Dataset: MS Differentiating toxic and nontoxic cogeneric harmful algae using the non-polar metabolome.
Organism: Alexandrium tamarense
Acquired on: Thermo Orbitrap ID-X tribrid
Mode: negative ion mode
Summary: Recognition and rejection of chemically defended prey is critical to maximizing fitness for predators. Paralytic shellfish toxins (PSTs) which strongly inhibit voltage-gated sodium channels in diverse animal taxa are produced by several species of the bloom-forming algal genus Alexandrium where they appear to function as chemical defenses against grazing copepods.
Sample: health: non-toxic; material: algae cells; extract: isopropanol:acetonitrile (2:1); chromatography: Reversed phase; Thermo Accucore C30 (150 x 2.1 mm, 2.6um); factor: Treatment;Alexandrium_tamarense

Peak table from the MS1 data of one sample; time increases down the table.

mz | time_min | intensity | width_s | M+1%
417.017 | 5.59 | 9.7e4 | 22 | -
451.039 | 5.59 | 9.3e4 | 19 | -
759.488 | 5.59 | 9.1e4 | 3 | -
440.998 | 5.59 | 9.1e4 | 44 | -
433.012 | 5.59 | 9.1e4 | 44 | -
397.889 | 5.59 | 8.3e4 | 4 | -
628.484 | 5.60 | 4.5e5 | 4 | 19
691.500 | 5.60 | 3.8e5 | 4 | 32
1153.942 | 5.60 | 3.2e5 | 3 | 75
645.495 | 5.60 | 1.4e5 | 3 | 38
745.610 | 5.60 | 1.2e5 | 4 | 47
971.566 | 5.60 | 1.2e5 | 7 | -
787.594 | 5.60 | 1.1e5 | 5 | 61
368.999 | 5.60 | 1.1e5 | 14 | -
351.008 | 5.60 | 7.9e4 | 23 | -
1018.513 | 5.61 | 1.1e5 | 5 | 87
1152.945 | 5.61 | 1.0e5 | 2 | -
1156.651 | 5.61 | 9.2e4 | 3 | 73
1088.664 | 5.62 | 2.9e5 | 8 | 76
677.479 | 5.62 | 7.3e4 | 6 | -
1101.619 | 5.62 | 7.1e4 | 7 | -
385.010 | 5.63 | 9.1e4 | 18 | -
997.693 | 5.63 | 7.8e4 | 4 | 75
551.033 | 5.64 | 8.1e4 | 16 | -
1066.668 | 5.65 | 8.2e4 | 5 | 75
942.661 | 5.66 | 2.8e5 | 7 | 63
1928.367 | 5.66 | 1.2e5 | 5 | 113
892.655 | 5.66 | 1.0e5 | 4 | -
173.436 | 5.66 | 8.4e4 | 7 | -
1121.694 | 5.66 | 8.3e4 | 4 | 58
483.045 | 5.66 | 7.7e4 | 23 | -
1353.831 | 5.66 | 9.0e4 | 5 | 61
682.563 | 5.67 | 3.6e5 | 6 | 49
1006.002 | 5.67 | 3.1e5 | 5 | 72
654.500 | 5.67 | 2.1e5 | 5 | -
847.538 | 5.67 | 1.2e5 | 5 | -
848.541 | 5.67 | 1.0e5 | 4 | -
830.592 | 5.68 | 2.8e5 | 5 | 52
987.561 | 5.68 | 8.7e4 | 3 | -
383.014 | 5.68 | 8.3e4 | 7 | -
703.494 | 5.68 | 7.9e4 | 4 | -
1082.647 | 5.68 | 7.3e4 | 7 | -
759.626 | 5.69 | 7.9e4 | 4 | 56
303.007 | 5.69 | 7.4e4 | 6 | -
1247.311 | 5.70 | 2.2e5 | 4 | 113
337.029 | 5.70 | 1.1e5 | 3 | -
619.503 | 5.70 | 8.3e4 | 2 | -
1374.010 | 5.70 | 7.4e4 | 2 | 130
515.472 | 5.71 | 4.4e5 | 3 | 37
591.404 | 5.71 | 3.0e5 | 4 | 30
723.484 | 5.71 | 2.2e5 | 5 | 40
970.563 | 5.71 | 2.0e5 | 11 | -
969.560 | 5.71 | 1.6e5 | 4 | -
595.542 | 5.71 | 1.4e5 | 4 | 40
542.491 | 5.71 | 1.4e5 | 3 | -
547.399 | 5.71 | 1.4e5 | 3 | 51
751.584 | 5.71 | 9.7e4 | 3 | -
1010.647 | 5.71 | 8.6e4 | 8 | -
209.004 | 5.71 | 7.7e4 | 16 | -
499.020 | 5.71 | 7.7e4 | 48 | -
397.889 | 5.71 | 7.4e4 | 3 | -
397.010 | 5.71 | 7.3e4 | 4 | -
565.047 | 5.71 | 7.3e4 | 41 | -
186.999 | 5.71 | 7.2e4 | 42 | -
565.405 | 5.72 | 4.3e5 | 3 | 33
845.587 | 5.72 | 3.5e5 | 3 | 51
1464.042 | 5.72 | 2.7e5 | 4 | 133
767.571 | 5.72 | 2.6e5 | 3 | 46
564.408 | 5.72 | 2.5e5 | 3 | 22
590.408 | 5.72 | 1.7e5 | 3 | 23
248.961 | 5.72 | 1.1e5 | 3 | -
194.989 | 5.72 | 7.9e4 | 4 | -
369.035 | 5.72 | 7.8e4 | 42 | -
368.998 | 5.72 | 7.3e4 | 6 | -
891.578 | 5.73 | 3.4e5 | 3 | 72
883.479 | 5.73 | 7.1e4 | 3 | -
896.509 | 5.74 | 2.1e5 | 4 | 43
696.540 | 5.74 | 1.1e5 | 7 | 41
1742.020 | 5.74 | 8.6e4 | 3 | 111
1891.231 | 5.74 | 8.2e4 | 2 | 128
1080.557 | 5.75 | 1.5e5 | 7 | 77
408.991 | 5.75 | 8.4e4 | 49 | -
214.994 | 5.75 | 7.2e4 | 39 | -
1000.529 | 5.76 | 3.1e5 | 4 | 64
1991.072 | 5.76 | 2.2e5 | 4 | 75
742.530 | 5.76 | 1.8e5 | 6 | -
1007.485 | 5.76 | 1.8e5 | 3 | 73
1133.531 | 5.76 | 1.5e5 | 6 | 70
173.435 | 5.76 | 1.4e5 | 3 | -
1038.546 | 5.76 | 1.1e5 | 4 | 66
1102.527 | 5.76 | 1.0e5 | 6 | -
1120.518 | 5.77 | 2.9e5 | 8 | 44
1095.523 | 5.77 | 2.4e5 | 5 | 66
1837.058 | 5.77 | 2.0e5 | 4 | -
1673.917 | 5.77 | 1.7e5 | 4 | -
691.501 | 5.77 | 1.3e5 | 3 | -
1132.470 | 5.77 | 1.2e5 | 4 | 36
1071.520 | 5.77 | 1.2e5 | 3 | 55
846.354 | 5.77 | 8.0e4 | 3 | -
628.552 | 5.78 | 2.4e5 | 6 | 55
1231.718 | 5.78 | 1.4e5 | 6 | -
1896.083 | 5.78 | 1.2e5 | 4 | 121
1990.067 | 5.78 | 1.0e5 | 5 | -
1180.555 | 5.78 | 8.7e4 | 6 | -
1165.505 | 5.78 | 8.6e4 | 4 | -
173.435 | 5.78 | 1.7e5 | 6 | -
1115.540 | 5.78 | 1.4e5 | 6 | 102
1187.503 | 5.78 | 1.2e5 | 8 | 77
1083.465 | 5.78 | 1.1e5 | 4 | 88
1672.916 | 5.78 | 1.0e5 | 4 | -
645.035 | 5.78 | 7.7e4 | 38 | -
1165.537 | 5.78 | 7.1e4 | 6 | 85
200.859 | 5.79 | 1.6e5 | 9 | -
1027.530 | 5.79 | 9.8e4 | 7 | 61
1899.088 | 5.79 | 9.5e4 | 4 | -
1057.504 | 5.79 | 8.5e4 | 4 | 82
1230.552 | 5.79 | 7.4e4 | 4 | -
1119.515 | 5.80 | 3.8e5 | 7 | -
1179.553 | 5.80 | 7.8e4 | 5 | -
743.533 | 5.80 | 7.7e4 | 6 | -
1232.721 | 5.80 | 7.3e4 | 8 | 69
1161.562 | 5.80 | 7.3e4 | 6 | 53
778.560 | 5.80 | 7.2e4 | 5 | -
1549.084 | 5.81 | 3.9e5 | 4 | 127
1083.534 | 5.81 | 1.5e5 | 3 | 55
1041.498 | 5.81 | 1.0e5 | 9 | 88
1197.544 | 5.81 | 8.9e4 | 7 | 75
825.604 | 5.81 | 8.7e4 | 9 | 78
988.710 | 5.82 | 1.4e5 | 6 | 86
1147.546 | 5.82 | 8.2e4 | 6 | -
1906.050 | 5.83 | 1.2e5 | 5 | 153
872.564 | 5.83 | 7.6e4 | 6 | 45
627.531 | 5.84 | 1.6e5 | 5 | 31
449.023 | 5.84 | 9.1e4 | 20 | -
1035.496 | 5.84 | 8.9e4 | 4 | 95
485.005 | 5.84 | 7.6e4 | 22 | -
587.013 | 5.84 | 7.2e4 | 21 | -
693.036 | 5.84 | 7.1e4 | 37 | -
748.503 | 5.85 | 1.1e5 | 4 | -
389.005 | 5.85 | 7.7e4 | 21 | -
989.490 | 5.86 | 1.2e5 | 6 | 70
194.989 | 5.86 | 7.3e4 | 7 | -
1009.555 | 5.88 | 1.9e5 | 3 | 74
1662.873 | 5.88 | 1.6e5 | 4 | 121
1258.005 | 5.88 | 1.2e5 | 3 | -
1958.074 | 5.88 | 1.1e5 | 3 | 58
775.621 | 5.88 | 8.4e4 | 6 | 54
415.001 | 5.88 | 8.0e4 | 24 | -
555.007 | 5.88 | 7.1e4 | 22 | -
680.515 | 5.89 | 2.3e5 | 4 | -
608.526 | 5.89 | 1.1e5 | 4 | -
368.998 | 5.89 | 7.8e4 | 4 | -
987.561 | 5.90 | 1.4e5 | 4 | -
397.889 | 5.90 | 1.3e5 | 6 | -
671.483 | 5.90 | 7.4e4 | 4 | -
159.975 | 5.90 | 4.5e5 | 7 | -
248.961 | 5.90 | 2.5e5 | 7 | -
1123.710 | 5.90 | 1.6e5 | 4 | 61
452.923 | 5.90 | 1.2e5 | 4 | -
951.513 | 5.90 | 1.0e5 | 6 | 52
384.935 | 5.90 | 9.6e4 | 6 | -
1086.518 | 5.90 | 9.1e4 | 5 | 61
209.004 | 5.90 | 9.1e4 | 21 | -
836.313 | 5.90 | 8.7e4 | 5 | -
170.833 | 5.90 | 8.1e4 | 7 | -
1013.576 | 5.90 | 7.4e4 | 10 | -
1049.433 | 5.90 | 7.3e4 | 3 | 92
156.981 | 5.91 | 1.9e5 | 8 | -
969.524 | 5.91 | 1.5e5 | 5 | 84
953.529 | 5.91 | 1.4e5 | 6 | 89
981.561 | 5.91 | 8.5e4 | 3 | -
699.568 | 5.92 | 1.9e5 | 4 | 49
1002.536 | 5.92 | 1.9e5 | 4 | 56
316.948 | 5.92 | 9.6e4 | 19 | -
1382.749 | 5.93 | 1.4e5 | 3 | 78
284.997 | 5.93 | 7.4e4 | 43 | -
883.523 | 5.94 | 2.9e5 | 4 | 70
1069.613 | 5.94 | 9.7e4 | 4 | 60
1404.731 | 5.94 | 8.0e4 | 6 | 65
335.013 | 5.94 | 7.7e4 | 21 | -
529.031 | 5.94 | 7.7e4 | 47 | -
1368.731 | 5.95 | 3.2e5 | 5 | 83
672.871 | 5.95 | 1.1e5 | 4 | 88
1028.569 | 5.95 | 8.5e4 | 4 | -
912.504 | 5.96 | 3.5e5 | 4 | 29
899.474 | 5.96 | 1.2e5 | 5 | 69
977.490 | 5.97 | 4.2e5 | 5 | 63
1774.008 | 5.97 | 1.2e5 | 3 | 169
579.027 | 5.97 | 7.8e4 | 46 | -
1109.773 | 5.97 | 7.4e4 | 4 | 81
1023.480 | 5.98 | 1.2e5 | 4 | 91
1027.566 | 5.98 | 1.0e5 | 6 | -
1065.543 | 5.98 | 7.6e4 | 6 | 72
341.145 | 5.98 | 7.2e4 | 29 | -
1252.777 | 5.99 | 1.1e5 | 4 | 73
547.022 | 5.99 | 8.2e4 | 43 | -
531.027 | 5.99 | 7.4e4 | 8 | -
809.609 | 5.99 | 7.3e4 | 8 | -
1145.731 | 6.01 | 1.8e5 | 5 | 71
218.989 | 6.01 | 1.0e5 | 12 | -
517.011 | 6.01 | 7.2e4 | 13 | -
473.005 | 6.02 | 1.1e5 | 24 | -
194.989 | 6.02 | 9.2e4 | 16 | -
565.011 | 6.02 | 7.4e4 | 23 | -
447.007 | 6.02 | 7.4e4 | 9 | -
403.001 | 6.03 | 7.9e4 | 24 | -
269.002 | 6.03 | 7.4e4 | 20 | -
497.025 | 6.03 | 7.2e4 | 43 | -
998.577 | 6.03 | 1.5e5 | 6 | 59
276.992 | 6.03 | 1.3e5 | 14 | -
226.995 | 6.03 | 1.1e5 | 20 | -
385.010 | 6.03 | 8.5e4 | 20 | -
283.001 | 6.03 | 7.3e4 | 23 | -
1109.554 | 6.04 | 2.1e5 | 4 | 73
368.999 | 6.04 | 7.6e4 | 13 | -
212.911 | 6.05 | 1.6e5 | 12 | -
259.002 | 6.05 | 1.6e5 | 21 | -
192.989 | 6.05 | 1.3e5 | 22 | -
383.014 | 6.05 | 9.3e4 | 9 | -
1189.778 | 6.05 | 7.2e4 | 5 | 82
597.017 | 6.06 | 9.7e4 | 29 | -
273.017 | 6.06 | 9.6e4 | 12 | -
305.023 | 6.06 | 9.1e4 | 14 | -
262.995 | 6.06 | 7.8e4 | 7 | -
593.082 | 6.06 | 7.6e4 | 18 | -
291.008 | 6.07 | 1.5e5 | 21 | -
320.998 | 6.07 | 8.9e4 | 26 | -
401.005 | 6.07 | 8.6e4 | 4 | -
719.594 | 6.08 | 1.2e5 | 4 | 51
437.023 | 6.09 | 1.3e5 | 33 | -
1394.859 | 6.09 | 1.0e5 | 5 | 84
1402.734 | 6.09 | 8.4e4 | 3 | 81
1215.701 | 6.09 | 8.1e4 | 3 | -
681.512 | 6.11 | 1.0e5 | 4 | 47
751.535 | 6.12 | 8.3e4 | 3 | -
638.553 | 6.13 | 3.8e5 | 3 | 36
752.531 | 6.13 | 3.4e5 | 4 | 40
566.551 | 6.13 | 2.7e5 | 3 | 48
762.548 | 6.13 | 2.3e5 | 3 | 43
706.541 | 6.13 | 1.5e5 | 3 | 37
826.561 | 6.13 | 1.3e5 | 3 | 62
730.541 | 6.13 | 1.3e5 | 3 | 29
776.564 | 6.13 | 1.2e5 | 3 | -
637.557 | 6.13 | 1.1e5 | 4 | -
883.667 | 6.13 | 1.0e5 | 5 | -
808.570 | 6.13 | 1.0e5 | 4 | -
1142.098 | 6.13 | 1.0e5 | 2 | 84
794.554 | 6.13 | 9.4e4 | 4 | -
702.454 | 6.13 | 8.8e4 | 3 | -
180.989 | 6.13 | 8.4e4 | 18 | -
840.576 | 6.13 | 7.8e4 | 3 | -
724.540 | 6.14 | 3.2e5 | 4 | 50
1170.088 | 6.14 | 3.0e5 | 3 | 57
744.557 | 6.14 | 2.1e5 | 3 | 36
712.551 | 6.14 | 2.0e5 | 3 | 38
173.435 | 6.14 | 1.2e5 | 3 | -
712.483 | 6.15 | 1.1e5 | 4 | 56
566.551 | 6.15 | 2.4e5 | 2 | 54
1241.795 | 6.15 | 1.0e5 | 4 | -
1018.513 | 6.15 | 9.3e4 | 4 | -
1069.531 | 6.16 | 1.7e5 | 2 | -
1265.672 | 6.16 | 1.3e5 | 7 | -
1533.121 | 6.16 | 9.7e4 | 3 | 143
723.535 | 6.16 | 9.4e4 | 3 | -
356.998 | 6.16 | 7.6e4 | 8 | -
818.592 | 6.17 | 3.7e5 | 6 | 69
1431.879 | 6.17 | 2.2e5 | 5 | 80
997.582 | 6.17 | 2.2e5 | 4 | 49
1130.558 | 6.17 | 1.4e5 | 6 | -
1010.560 | 6.17 | 1.2e5 | 5 | -
566.542 | 6.17 | 1.1e5 | 8 | -
1332.849 | 6.17 | 9.8e4 | 4 | -
1175.578 | 6.17 | 8.2e4 | 7 | -
828.569 | 6.17 | 7.8e4 | 4 | -
1962.149 | 6.18 | 2.2e5 | 4 | 109
1109.591 | 6.18 | 1.3e5 | 7 | -
1112.569 | 6.18 | 1.1e5 | 6 | -
1004.544 | 6.19 | 2.4e5 | 6 | -
1112.500 | 6.19 | 1.9e5 | 7 | 26
1952.145 | 6.19 | 1.8e5 | 4 | 136
1086.539 | 6.19 | 1.2e5 | 5 | -
1141.887 | 6.19 | 1.1e5 | 3 | -
173.435 | 6.20 | 2.6e5 | 6 | -
1576.132 | 6.20 | 2.3e5 | 4 | 90
1965.154 | 6.20 | 1.6e5 | 5 | 74
1055.561 | 6.20 | 1.5e5 | 6 | 75
1121.699 | 6.20 | 1.5e5 | 4 | -
1160.502 | 6.20 | 1.1e5 | 5 | -
1142.533 | 6.20 | 1.0e5 | 5 | -
1226.578 | 6.20 | 1.0e5 | 7 | -
200.859 | 6.21 | 1.6e5 | 7 | -
1215.534 | 6.21 | 1.5e5 | 8 | 57
1207.584 | 6.21 | 1.4e5 | 5 | 90
1020.788 | 6.21 | 1.1e5 | 4 | -
1257.581 | 6.21 | 1.1e5 | 7 | 88
581.023 | 6.21 | 9.6e4 | 9 | -
1002.476 | 6.21 | 9.6e4 | 5 | -
1191.740 | 6.21 | 8.9e4 | 7 | -
1003.465 | 6.21 | 8.5e4 | 6 | -
647.051 | 6.21 | 7.4e4 | 3 | -
1147.547 | 6.22 | 4.1e5 | 8 | 83
1028.560 | 6.22 | 3.2e5 | 7 | 69
1083.564 | 6.22 | 2.4e5 | 7 | -
927.550 | 6.22 | 2.3e5 | 4 | 62
1161.562 | 6.22 | 2.2e5 | 5 | -
1097.731 | 6.22 | 2.1e5 | 5 | 81
1418.748 | 6.22 | 1.7e5 | 6 | 74
1099.551 | 6.22 | 1.2e5 | 4 | 82
1108.588 | 6.22 | 1.1e5 | 7 | -
1240.593 | 6.22 | 1.0e5 | 4 | -
1066.578 | 6.22 | 9.1e4 | 6 | 76
1123.554 | 6.23 | 2.2e5 | 6 | 69
933.683 | 6.23 | 2.1e5 | 6 | 69
1111.497 | 6.23 | 1.9e5 | 6 | -
1266.674 | 6.23 | 1.6e5 | 7 | -
1143.572 | 6.23 | 1.5e5 | 7 | 94
1259.749 | 6.23 | 1.4e5 | 7 | 111
697.879 | 6.23 | 1.2e5 | 4 | -
1225.575 | 6.23 | 1.2e5 | 6 | -
1085.536 | 6.23 | 1.1e5 | 6 | -
1094.573 | 6.23 | 9.2e4 | 2 | -
1193.568 | 6.23 | 8.9e4 | 7 | -
1111.565 | 6.24 | 1.3e5 | 7 | -
1903.092 | 6.24 | 8.1e4 | 2 | 86
336.993 | 6.24 | 7.7e4 | 4 | -
230.987 | 6.24 | 7.7e4 | 32 | -
305.003 | 6.24 | 7.3e4 | 13 | -
1848.081 | 6.25 | 2.7e5 | 3 | 134
1162.565 | 6.25 | 1.3e5 | 7 | -
723.535 | 6.25 | 9.6e4 | 3 | -
1266.793 | 6.26 | 3.3e5 | 5 | 83
949.496 | 6.26 | 2.4e5 | 4 | 66
449.023 | 6.26 | 8.4e4 | 9 | -
935.519 | 6.27 | 4.2e5 | 6 | 78
1047.682 | 6.27 | 2.2e5 | 4 | 65
1322.330 | 6.27 | 1.6e5 | 3 | 77
1321.329 | 6.27 | 1.1e5 | 3 | -
995.486 | 6.27 | 1.1e5 | 3 | 57
401.005 | 6.27 | 8.3e4 | 6 | -
383.014 | 6.27 | 7.4e4 | 3 | -
996.677 | 6.27 | 1.7e5 | 4 | 55
1322.750 | 6.27 | 9.6e4 | 5 | -
497.025 | 6.27 | 7.6e4 | 10 | -
692.340 | 6.28 | 1.9e5 | 3 | -
1825.004 | 6.28 | 1.4e5 | 4 | 96
1960.068 | 6.28 | 1.1e5 | 4 | -
1007.485 | 6.28 | 9.0e4 | 2 | -
1824.002 | 6.28 | 7.7e4 | 4 | -
1120.464 | 6.30 | 1.4e5 | 5 | -
1026.470 | 6.30 | 8.1e4 | 5 | -
980.462 | 6.31 | 2.7e5 | 5 | 35
1241.592 | 6.31 | 8.9e4 | 4 | -
661.030 | 6.31 | 8.4e4 | 9 | -
1962.977 | 6.31 | 8.4e4 | 3 | 89
1117.463 | 6.32 | 3.5e5 | 4 | 74
1060.477 | 6.32 | 1.2e5 | 6 | -
1087.416 | 6.32 | 9.8e4 | 4 | 109
1903.984 | 6.32 | 8.5e4 | 4 | 154
1656.030 | 6.32 | 8.4e4 | 3 | -
1201.494 | 6.32 | 7.3e4 | 3 | 115
1123.465 | 6.33 | 2.2e5 | 6 | 55
1106.468 | 6.33 | 1.8e5 | 6 | 41
1025.467 | 6.33 | 1.4e5 | 6 | -
1657.033 | 6.33 | 1.4e5 | 3 | 79
1137.481 | 6.33 | 1.1e5 | 4 | 77
1085.510 | 6.33 | 9.0e4 | 3 | -
994.459 | 6.33 | 8.9e4 | 3 | 36
1087.484 | 6.33 | 8.3e4 | 6 | 101
1084.507 | 6.33 | 7.6e4 | 4 | -
1099.474 | 6.34 | 1.8e5 | 6 | 90
1119.491 | 6.34 | 1.1e5 | 6 | -
1008.492 | 6.34 | 1.0e5 | 3 | -
981.456 | 6.34 | 9.5e4 | 4 | 92
356.998 | 6.34 | 7.5e4 | 6 | -
1059.481 | 6.35 | 4.3e5 | 7 | 21
1123.714 | 6.35 | 2.6e5 | 4 | 65
827.514 | 6.35 | 1.2e5 | 5 | -
1235.668 | 6.35 | 1.0e5 | 4 | 80
995.576 | 6.36 | 2.8e5 | 4 | 67
757.543 | 6.36 | 1.9e5 | 3 | 41
825.531 | 6.36 | 1.3e5 | 3 | 48
1976.934 | 6.36 | 8.5e4 | 2 | 128
1550.886 | 6.36 | 7.3e4 | 3 | -
1481.894 | 6.37 | 4.0e5 | 3 | 87
1959.069 | 6.38 | 2.7e5 | 3 | -
1381.863 | 6.38 | 1.9e5 | 4 | 67
1215.734 | 6.38 | 1.2e5 | 4 | -
931.501 | 6.38 | 1.0e5 | 4 | 68
320.998 | 6.38 | 8.5e4 | 7 | -
547.022 | 6.38 | 7.6e4 | 11 | -
1348.766 | 6.39 | 1.8e5 | 5 | 88
1108.588 | 6.39 | 1.2e5 | 5 | -
1067.581 | 6.39 | 1.0e5 | 4 | -
1207.583 | 6.39 | 7.3e4 | 3 | -
1123.554 | 6.40 | 2.2e5 | 3 | 87
1099.427 | 6.40 | 2.1e5 | 4 | 60
1998.013 | 6.40 | 1.7e5 | 3 | 70
1025.586 | 6.40 | 1.2e5 | 7 | 100
1145.418 | 6.40 | 1.1e5 | 3 | 49
1161.562 | 6.40 | 9.7e4 | 4 | 96
